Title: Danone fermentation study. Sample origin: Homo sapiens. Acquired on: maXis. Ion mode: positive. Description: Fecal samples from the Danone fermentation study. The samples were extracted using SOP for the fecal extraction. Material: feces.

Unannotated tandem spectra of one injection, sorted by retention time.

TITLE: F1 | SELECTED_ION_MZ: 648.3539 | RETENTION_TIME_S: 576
#m/z	I
227.0353	49
337.2308	263
628.3237	44
628.6496	42
629.0017	999
629.3352	831
629.6698	489
630.0040	158
630.3319	57
648.3547	611

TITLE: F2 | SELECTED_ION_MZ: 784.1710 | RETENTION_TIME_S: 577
#m/z	I
227.0390	33
764.4803	57
764.8158	61
765.1602	39
765.4763	20
781.4964	22
781.8242	25
782.1809	38
782.5192	69
784.1707	999

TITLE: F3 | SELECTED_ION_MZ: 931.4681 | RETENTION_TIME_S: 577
#m/z	I
227.0400	77
621.6596	64
679.7167	81
907.9565	72
908.4635	113
908.9579	65
928.4903	83
928.9852	68
929.5204	352
931.4742	999

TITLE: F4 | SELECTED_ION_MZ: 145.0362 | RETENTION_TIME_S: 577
#m/z	I
122.0120	999
132.0108	100
145.0363	198

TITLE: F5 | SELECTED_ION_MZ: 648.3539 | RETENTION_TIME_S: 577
#m/z	I
227.0342	70
244.2574	52
337.2327	207
628.9992	774
629.3342	670
629.6691	418
629.9987	101
630.3402	35
646.6761	72
648.3554	999

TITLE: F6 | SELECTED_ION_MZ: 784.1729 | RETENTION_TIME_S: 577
#m/z	I
227.0362	39
496.5210	15
679.7206	13
764.4783	17
764.8335	19
765.1500	19
781.8376	32
782.1879	41
782.5174	55
784.1745	999

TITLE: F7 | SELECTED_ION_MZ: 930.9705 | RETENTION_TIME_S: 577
#m/z	I
227.0363	70
563.5878	55
621.6602	51
679.7125	43
907.9671	71
908.4683	62
908.9599	57
928.4984	49
928.9941	96
930.9772	999

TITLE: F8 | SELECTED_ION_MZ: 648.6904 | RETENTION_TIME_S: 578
#m/z	I
175.2016	33
227.0367	79
337.2317	252
629.0002	545
629.2512	39
629.3347	387
629.6692	81
630.0045	76
646.6686	39
648.6918	999

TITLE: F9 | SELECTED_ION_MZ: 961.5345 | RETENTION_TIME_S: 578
#m/z	I
227.0373	122
930.9738	232
931.4781	192
932.0027	628
932.5028	558
933.0157	261
933.5042	127
958.0075	101
960.0234	471
961.5427	999

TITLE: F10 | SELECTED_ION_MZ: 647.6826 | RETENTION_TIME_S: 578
#m/z	I
244.0367	83
307.0082	50
325.3527	54
337.2337	189
387.3855	51
628.9996	546
629.3355	462
629.6697	248
630.0042	50
647.6808	999

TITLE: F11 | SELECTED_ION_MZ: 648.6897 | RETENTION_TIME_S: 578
#m/z	I
337.2316	123
338.2361	27
629.0002	243
629.3362	209
629.6705	81
630.0116	26
646.6645	31
647.0223	29
647.1781	31
648.6906	999

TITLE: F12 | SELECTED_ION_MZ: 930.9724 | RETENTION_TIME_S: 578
#m/z	I
87.0778	24
227.0377	40
679.7189	24
907.9677	80
908.4628	95
908.9603	36
909.4677	21
928.4977	98
928.9946	81
930.9746	999

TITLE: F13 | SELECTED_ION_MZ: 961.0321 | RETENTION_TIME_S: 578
#m/z	I
217.0016	38
227.0373	67
930.9750	143
931.4765	120
931.9946	193
932.5040	190
932.9992	81
958.0319	49
959.0570	34
961.0337	999

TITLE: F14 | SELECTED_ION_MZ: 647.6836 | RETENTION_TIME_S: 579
#m/z	I
227.0363	102
247.9235	40
267.2842	40
337.2324	131
505.5207	43
629.0016	266
629.3343	243
629.6714	144
630.0002	75
647.6854	999

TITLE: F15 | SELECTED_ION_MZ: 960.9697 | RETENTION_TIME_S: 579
#m/z	I
227.0210	32
930.9146	105
931.4174	74
931.9314	109
932.4326	71
932.9342	42
957.9547	33
958.4970	33
958.9957	46
960.9688	999

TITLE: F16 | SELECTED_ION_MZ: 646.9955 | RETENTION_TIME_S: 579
#m/z	I
99.1096	422
233.2477	344
247.9048	446
337.2102	999
438.4249	410
467.9543	328
505.4932	434
621.6190	544
628.9501	475
629.2903	418

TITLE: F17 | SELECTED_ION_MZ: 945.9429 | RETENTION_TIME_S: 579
#m/z	I
227.0211	170
785.4471	45
853.8492	44
894.4050	45
922.9168	97
923.4261	60
942.9518	45
943.4625	62
943.9642	95
945.9404	999

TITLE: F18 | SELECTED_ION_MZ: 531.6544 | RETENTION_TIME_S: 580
#m/z	I
91.0059	297
133.9967	42
159.0128	220
216.9917	51
227.0224	840
228.0257	79
308.9270	43
363.0423	124
529.5648	57
531.6537	999

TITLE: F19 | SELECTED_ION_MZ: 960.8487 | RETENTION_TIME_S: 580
#m/z	I
226.9937	29
930.7974	55
931.2892	59
931.8143	49
932.3215	42
932.8343	21
957.8685	19
958.3714	51
958.8608	42
960.8490	999

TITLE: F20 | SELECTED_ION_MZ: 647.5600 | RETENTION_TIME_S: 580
#m/z	I
117.1117	42
226.9921	43
247.8715	41
337.1681	130
380.3157	37
505.4333	46
628.2000	58
628.8724	169
629.2132	84
647.5593	999

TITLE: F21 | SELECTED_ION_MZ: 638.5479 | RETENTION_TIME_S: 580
#m/z	I
90.9935	90
99.0983	86
157.1490	75
158.9930	131
226.9946	443
247.2063	76
362.9993	130
365.2069	78
430.9941	87
638.5496	999

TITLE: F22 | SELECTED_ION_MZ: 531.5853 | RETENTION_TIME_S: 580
#m/z	I
90.9941	209
158.9931	254
226.9946	856
362.9963	41
531.5854	999

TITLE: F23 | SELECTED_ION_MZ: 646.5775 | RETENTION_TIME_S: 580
#m/z	I
115.0990	722
117.1148	647
206.1744	591
226.9954	647
337.1648	999
447.3787	691
505.4201	641
563.4886	635
628.8841	622
646.5693	892

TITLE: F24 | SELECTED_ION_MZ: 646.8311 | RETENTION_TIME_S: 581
#m/z	I
117.0997	844
226.9679	730
267.1937	999
305.8892	939
337.1262	882
389.2699	670
438.3123	757
447.3218	878
621.4584	693
646.8276	806

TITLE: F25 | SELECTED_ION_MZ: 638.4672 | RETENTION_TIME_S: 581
#m/z	I
158.9738	172
186.1352	99
226.9666	323
247.1801	88
362.9461	90
438.3085	167
438.8087	91
447.3293	79
467.3365	82
638.4685	999

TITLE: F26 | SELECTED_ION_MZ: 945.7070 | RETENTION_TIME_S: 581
#m/z	I
117.0959	46
226.9676	149
244.1836	56
331.2512	51
795.5963	48
922.7052	64
923.1966	96
923.6984	57
943.2151	42
945.7057	999

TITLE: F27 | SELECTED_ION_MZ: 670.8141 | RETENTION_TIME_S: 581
#m/z	I
90.9831	49
158.9756	74
226.9655	185
647.4808	145
647.8093	128
648.1486	952
648.4836	999
648.8170	696
649.1481	225
649.4866	60

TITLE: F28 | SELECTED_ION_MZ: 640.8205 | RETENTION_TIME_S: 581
#m/z	I
81.0372	98
409.2967	151
447.3248	78
637.2377	89
637.4675	120
637.8018	81
638.1348	829
638.4663	999
638.8029	533
639.1395	299

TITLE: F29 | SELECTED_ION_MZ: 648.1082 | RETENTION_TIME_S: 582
#m/z	I
81.0316	6
117.0895	7
186.1245	8
247.8297	8
267.1763	8
337.1063	17
467.3069	7
628.7673	7
646.4506	9
648.1094	999

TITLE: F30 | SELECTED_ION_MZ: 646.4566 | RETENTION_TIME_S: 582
#m/z	I
186.1240	567
244.1657	544
247.8337	871
389.2504	548
447.2937	999
505.3352	684
563.3798	591
603.4128	533
621.4180	649
646.4478	587

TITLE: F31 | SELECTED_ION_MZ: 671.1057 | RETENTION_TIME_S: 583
#m/z	I
226.9513	71
647.4334	102
647.7737	116
648.1093	997
648.4437	999
648.7777	651
649.1108	307
649.4455	101
669.4333	133

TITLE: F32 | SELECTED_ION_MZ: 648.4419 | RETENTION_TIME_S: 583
#m/z	I
117.0915	6
186.1247	5
267.1786	6
325.2214	6
337.1031	8
447.2946	8
505.3362	9
621.4177	6
646.4564	8
648.4429	999

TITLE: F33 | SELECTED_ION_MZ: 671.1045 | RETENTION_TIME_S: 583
#m/z	I
226.9533	55
647.4358	88
647.7687	140
648.1111	889
648.4419	999
648.7767	573
649.1116	371
649.4508	101
669.4334	149

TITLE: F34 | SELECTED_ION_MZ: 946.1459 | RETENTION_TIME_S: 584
#m/z	I
101.0951	78
115.0750	60
117.0902	77
175.1339	54
389.2640	58
621.4147	56
923.1409	78
943.1660	58
944.6390	54
946.1445	999

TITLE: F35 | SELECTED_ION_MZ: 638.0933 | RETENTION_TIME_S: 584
#m/z	I
81.0322	189
99.0784	122
158.9648	179
226.9521	387
247.8326	121
438.2906	175
447.2843	98
467.3122	153
496.3259	108
638.0903	999

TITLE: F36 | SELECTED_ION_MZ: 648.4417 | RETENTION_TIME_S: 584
#m/z	I
117.0901	5
186.1212	5
247.8305	5
305.8720	6
337.1015	6
389.2504	6
447.2952	6
563.3735	8
646.4604	7
648.4420	999

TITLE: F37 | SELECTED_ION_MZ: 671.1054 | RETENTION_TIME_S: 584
#m/z	I
226.9478	60
647.4366	58
647.7729	45
648.1058	999
648.4424	896
648.7781	600
649.1100	311
649.4498	53
669.4282	120

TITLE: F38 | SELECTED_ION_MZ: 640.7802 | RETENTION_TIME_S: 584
#m/z	I
81.0301	152
247.8292	197
267.1788	213
438.2886	150
447.2900	231
467.3076	200
638.0906	999
638.4272	842
638.7572	446
639.0997	219

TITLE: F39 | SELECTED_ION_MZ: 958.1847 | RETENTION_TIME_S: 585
#m/z	I
226.9498	271
389.2549	231
447.2894	209
505.3335	193
621.4153	266
679.4590	348
737.5060	238
738.5158	205
795.5406	393
958.1879	999

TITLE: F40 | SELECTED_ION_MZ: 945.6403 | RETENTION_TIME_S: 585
#m/z	I
157.1240	75
175.1311	68
226.9517	91
621.4158	70
679.4601	103
795.5386	90
922.6336	101
923.1377	129
943.6710	70
945.6442	999

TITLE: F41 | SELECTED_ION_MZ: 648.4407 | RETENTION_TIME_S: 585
#m/z	I
81.0314	8
186.1227	6
247.8298	6
305.8722	6
337.1029	10
447.2956	7
563.3722	6
646.4537	7
646.7897	6
648.4413	999

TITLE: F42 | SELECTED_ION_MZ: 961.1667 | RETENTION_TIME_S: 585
#m/z	I
226.9522	8
679.4650	5
737.5090	10
958.1861	22
958.6904	28
959.1887	21
959.6492	53
961.1662	999

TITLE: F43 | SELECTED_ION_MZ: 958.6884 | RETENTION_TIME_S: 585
#m/z	I
226.9503	351
447.2887	342
505.3342	402
563.3669	405
621.4160	330
679.4594	515
737.5070	413
795.5399	423
853.5826	291
958.6900	999

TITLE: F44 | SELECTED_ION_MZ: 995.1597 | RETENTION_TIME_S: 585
#m/z	I
226.9501	85
960.1580	106
960.6642	999
961.1663	882
961.6687	463
962.1710	272
962.6718	100
995.1617	54

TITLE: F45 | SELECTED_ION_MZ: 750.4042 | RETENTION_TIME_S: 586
#m/z	I
158.9645	81
648.4312	56
693.3375	118
694.3563	74
695.3513	62
709.3790	999
710.3798	440
711.3799	492
712.3883	176
747.4871	111

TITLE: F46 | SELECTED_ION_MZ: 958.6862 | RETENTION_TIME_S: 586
#m/z	I
226.9506	198
389.2505	117
447.2865	102
563.3792	106
621.4153	184
679.4637	190
737.4942	99
795.5542	115
957.1569	104
958.6873	999

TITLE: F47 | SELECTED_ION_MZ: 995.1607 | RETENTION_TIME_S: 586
#m/z	I
226.9509	53
959.6413	100
960.1478	109
960.6640	904
961.1682	999
961.6702	463
962.1707	176
962.6740	112

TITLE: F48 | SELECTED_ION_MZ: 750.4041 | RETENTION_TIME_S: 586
#m/z	I
226.9544	112
648.1005	64
693.3451	125
694.3369	74
709.3773	999
710.3815	449
711.3741	441
712.3812	165
747.4731	95
748.5168	56

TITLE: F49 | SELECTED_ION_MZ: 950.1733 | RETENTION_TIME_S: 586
#m/z	I
175.1319	235
226.9508	221
505.3307	248
679.4564	241
737.5053	290
795.5438	257
945.6485	410
946.1469	999
946.6496	639
947.1410	513

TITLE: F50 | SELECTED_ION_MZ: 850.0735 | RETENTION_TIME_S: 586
#m/z	I
226.9503	320
648.1070	61
648.7863	77
814.5275	83
826.5800	94
827.0717	86
827.5750	78
847.0886	74
847.6036	67
850.0760	999

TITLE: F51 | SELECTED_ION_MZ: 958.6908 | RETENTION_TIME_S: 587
#m/z	I
226.9475	121
563.3763	140
621.4144	110
679.4572	150
737.5043	126
795.5369	172
853.5770	113
936.6305	115
957.1680	122
958.6868	999

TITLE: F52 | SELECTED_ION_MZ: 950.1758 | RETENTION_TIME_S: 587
#m/z	I
101.0945	219
117.0896	250
175.1328	263
226.9511	263
389.2519	183
679.4577	318
737.5015	308
945.6345	374
946.1457	999
946.6431	571

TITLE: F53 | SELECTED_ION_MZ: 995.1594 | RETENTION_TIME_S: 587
#m/z	I
226.9494	89
337.1043	62
959.6448	40
960.1401	115
960.6633	983
961.1650	999
961.6693	564
962.1690	257
962.6691	95
995.1626	101

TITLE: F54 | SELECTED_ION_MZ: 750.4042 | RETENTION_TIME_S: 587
#m/z	I
158.9633	45
226.9487	60
387.2099	48
648.4476	96
693.3400	121
709.3779	999
710.3845	357
711.3784	301
712.3812	238
747.4889	89

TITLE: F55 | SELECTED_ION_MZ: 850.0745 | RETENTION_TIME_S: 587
#m/z	I
226.9498	277
243.9446	52
648.1084	88
826.5628	56
827.0802	107
828.5728	55
846.9191	51
847.0948	116
847.5766	90
850.0740	999

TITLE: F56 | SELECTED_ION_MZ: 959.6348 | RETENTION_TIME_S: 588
#m/z	I
226.9498	117
505.3338	56
621.4153	56
737.5049	59
795.5416	86
936.6427	87
937.1415	74
937.6364	61
957.6642	96
959.6411	999

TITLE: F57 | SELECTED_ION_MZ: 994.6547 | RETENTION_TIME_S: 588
#m/z	I
226.9509	100
959.6342	134
960.1489	200
960.6604	988
961.1664	999
961.6689	641
962.1722	237
962.6691	72
990.6851	74
994.6523	67

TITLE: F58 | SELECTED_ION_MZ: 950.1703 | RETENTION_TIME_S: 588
#m/z	I
99.0792	357
226.9464	433
505.3322	333
679.4544	371
737.5032	437
853.5876	397
945.6402	483
946.1428	999
946.6478	463
947.1525	349

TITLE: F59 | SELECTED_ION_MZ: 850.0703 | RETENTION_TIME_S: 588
#m/z	I
90.9774	80
158.9644	122
226.9496	343
430.9333	79
648.1105	85
826.5768	79
827.0727	79
827.5708	171
847.1088	110
850.0712	999

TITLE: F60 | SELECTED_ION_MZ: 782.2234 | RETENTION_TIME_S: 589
#m/z	I
99.0778	226
226.9474	300
383.2491	220
438.2908	224
447.2967	274
467.8086	256
648.1065	261
779.5386	293
780.5346	226
782.2279	999
